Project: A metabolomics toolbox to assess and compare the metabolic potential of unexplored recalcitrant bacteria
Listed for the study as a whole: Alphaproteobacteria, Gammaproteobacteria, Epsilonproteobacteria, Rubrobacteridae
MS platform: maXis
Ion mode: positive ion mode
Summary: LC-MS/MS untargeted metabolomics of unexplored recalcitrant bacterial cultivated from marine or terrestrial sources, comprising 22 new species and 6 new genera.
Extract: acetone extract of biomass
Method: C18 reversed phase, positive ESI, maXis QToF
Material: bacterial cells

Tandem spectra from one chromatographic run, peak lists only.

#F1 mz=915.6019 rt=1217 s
309.280 2
913.588 2
915.602 100

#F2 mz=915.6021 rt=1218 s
226.953 1
309.281 2
913.588 3
915.601 100

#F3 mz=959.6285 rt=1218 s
90.977 2
226.952 2
309.280 1
677.375 1
957.613 2
959.628 100

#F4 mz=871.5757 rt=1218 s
309.280 2
869.562 3
871.576 100

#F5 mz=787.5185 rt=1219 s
86.096 12
125.000 12
184.074 100
185.077 7
226.951 3
785.538 3
787.517 78

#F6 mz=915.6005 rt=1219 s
913.585 3
915.601 100

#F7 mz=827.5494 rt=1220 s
226.951 3
825.057 9
825.559 6
827.550 100

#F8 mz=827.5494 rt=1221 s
90.977 2
226.952 3
309.278 2
825.058 7
825.557 10
827.549 100

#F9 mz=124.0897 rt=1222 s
77.038 2
83.060 7
107.073 2
122.097 23
124.087 100

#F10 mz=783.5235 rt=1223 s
86.097 16
125.000 15
184.074 100
226.952 5
783.523 77

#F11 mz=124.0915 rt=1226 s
83.060 34
106.065 13
122.097 100

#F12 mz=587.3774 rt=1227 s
586.369 37
586.871 21
587.377 100

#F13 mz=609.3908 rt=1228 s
608.383 53
608.885 35
609.341 5
609.390 100

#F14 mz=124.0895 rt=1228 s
83.060 7
106.065 2
122.096 23
124.087 100

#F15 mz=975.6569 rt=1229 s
90.977 12
158.964 5
226.953 11
362.927 7
430.916 7
973.642 17
975.657 100

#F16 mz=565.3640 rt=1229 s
90.977 27
158.964 5
226.952 61
294.940 9
362.929 7
565.364 100

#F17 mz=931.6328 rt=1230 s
226.953 4
929.616 20
931.633 100

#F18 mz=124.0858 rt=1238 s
77.038 1
83.061 6
106.065 1
122.096 18
124.087 100

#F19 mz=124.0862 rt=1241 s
82.065 2
83.060 5
106.065 2
122.097 24
124.087 100

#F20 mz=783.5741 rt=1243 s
86.096 8
125.000 7
184.074 76
393.298 100
394.302 24
413.267 51
414.269 14
650.439 4

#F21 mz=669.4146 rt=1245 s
226.950 5
667.915 6
669.414 100

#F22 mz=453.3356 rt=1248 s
413.267 67
414.270 13
453.335 100

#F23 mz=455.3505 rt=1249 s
413.270 6
453.336 11
455.351 100

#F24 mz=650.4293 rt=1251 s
242.926 2
615.390 3
615.900 2
648.411 3
648.912 3
650.430 100

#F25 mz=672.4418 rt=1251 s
347.293 5
637.405 4
637.906 2
670.418 6
672.442 100

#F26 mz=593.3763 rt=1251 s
592.378 4
593.378 100

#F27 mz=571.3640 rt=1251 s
569.403 4
571.365 100

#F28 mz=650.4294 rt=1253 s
309.280 3
650.430 100

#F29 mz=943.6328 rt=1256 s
90.976 4
226.951 4
941.614 3
943.634 100

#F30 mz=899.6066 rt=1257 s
226.950 3
899.607 100

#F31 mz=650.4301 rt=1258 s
226.952 3
242.926 3
309.280 4
615.423 4
648.411 2
650.430 100

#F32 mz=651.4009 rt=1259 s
226.953 10
615.423 27
616.427 10
649.420 38
651.401 100

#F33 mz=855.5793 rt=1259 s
90.977 5
226.952 12
650.440 6
855.581 100

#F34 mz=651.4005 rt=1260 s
226.951 4
311.295 4
615.423 25
616.426 10
617.428 3
649.421 29
651.400 100

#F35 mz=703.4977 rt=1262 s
90.977 4
158.965 1
226.952 8
309.282 1
362.927 2
671.433 1
671.931 1
672.439 1
701.480 2
703.498 100

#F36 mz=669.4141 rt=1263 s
90.977 1
226.951 2
667.400 1
669.413 100

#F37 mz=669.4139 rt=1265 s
90.977 1
226.952 3
669.412 100

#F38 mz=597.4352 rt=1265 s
226.951 6
595.381 4
597.434 100

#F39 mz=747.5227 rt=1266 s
745.505 1
747.523 100

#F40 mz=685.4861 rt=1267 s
683.435 2
683.937 2
685.486 100

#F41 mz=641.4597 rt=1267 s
639.411 5
639.911 3
641.461 100

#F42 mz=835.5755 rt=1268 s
90.976 1
226.952 2
362.927 1
430.914 1
551.303 1
833.558 3
835.575 100

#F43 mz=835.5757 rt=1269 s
90.977 1
226.952 1
362.927 1
430.914 1
551.305 1
833.558 2
835.576 100

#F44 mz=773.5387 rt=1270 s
90.977 2
226.952 3
362.927 1
463.254 1
773.539 100

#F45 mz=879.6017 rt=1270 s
90.977 1
226.952 1
595.331 1
846.570 1
847.072 1
877.583 2
879.602 100

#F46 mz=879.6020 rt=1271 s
90.977 1
226.952 1
595.331 1
877.586 2
879.601 100

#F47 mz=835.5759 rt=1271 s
90.977 1
226.952 2
362.928 1
430.914 1
551.303 1
833.544 3
835.576 100

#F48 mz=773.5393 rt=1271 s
90.977 2
158.964 1
226.952 3
294.940 1
362.927 1
773.539 100

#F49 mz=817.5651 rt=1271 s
90.977 1
226.952 1
507.278 1
817.565 100

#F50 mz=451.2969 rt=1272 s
450.286 2
451.295 100

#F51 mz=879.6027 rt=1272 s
226.952 1
595.329 1
877.572 2
879.602 100

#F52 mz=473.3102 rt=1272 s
200.952 1
473.309 100

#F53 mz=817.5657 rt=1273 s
90.977 1
226.952 1
507.277 1
817.566 100

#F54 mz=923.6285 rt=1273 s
90.976 1
226.951 1
639.355 1
921.603 2
923.628 100

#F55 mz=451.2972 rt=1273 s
451.295 100

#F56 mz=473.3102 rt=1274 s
200.952 1
311.296 1
473.309 100

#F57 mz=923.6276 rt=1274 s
90.977 1
639.354 1
640.359 1
921.601 3
923.628 100

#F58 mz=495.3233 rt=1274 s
90.977 1
158.964 1
226.952 3
311.295 1
495.322 100

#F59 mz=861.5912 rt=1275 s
551.304 1
861.591 100

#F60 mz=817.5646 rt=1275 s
90.977 1
226.953 1
507.278 1
817.566 100
